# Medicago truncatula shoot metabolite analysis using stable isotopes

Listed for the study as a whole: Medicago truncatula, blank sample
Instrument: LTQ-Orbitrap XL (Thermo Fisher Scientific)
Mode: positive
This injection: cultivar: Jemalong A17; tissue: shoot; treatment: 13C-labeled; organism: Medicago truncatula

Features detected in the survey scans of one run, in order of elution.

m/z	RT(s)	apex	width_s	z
492.240	1144	4.3e5	9	-
896.367	1144	4.2e5	6	1
376.219	1144	4.2e5	9	-
440.159	1144	4.2e5	9	-
439.155	1144	3.9e5	7	-
917.346	1144	3.8e5	7	-
794.363	1144	3.8e5	7	-
918.349	1144	3.7e5	7	-
919.352	1144	3.6e5	7	1
894.360	1144	3.6e5	6	-
795.366	1144	3.6e5	7	-
672.322	1144	3.4e5	7	-
916.342	1144	3.4e5	6	-
796.369	1144	3.3e5	6	1
793.359	1144	3.2e5	7	-
131.053	1144	3.2e5	7	-
466.154	1144	3.0e5	9	-
893.357	1144	2.9e5	6	-
343.171	1144	2.7e5	11	-
408.145	1144	2.7e5	9	-
792.356	1144	2.7e5	7	-
915.339	1144	2.7e5	7	-
438.152	1144	2.6e5	9	-
258.091	1144	2.6e5	9	-
491.237	1144	2.6e5	9	-
254.078	1144	2.4e5	7	-
913.394	1144	2.3e5	6	1
408.647	1144	2.3e5	9	-
892.354	1144	2.2e5	6	-
777.336	1144	2.1e5	7	-
778.340	1144	2.0e5	7	-
409.148	1144	2.0e5	9	2
572.721	1144	1.9e5	7	2
437.149	1144	1.9e5	9	-
791.353	1144	1.9e5	7	-
914.336	1144	1.9e5	6	-
407.142	1144	1.9e5	9	-
776.333	1144	1.9e5	6	-
490.233	1144	1.8e5	9	-
912.390	1144	1.8e5	6	-
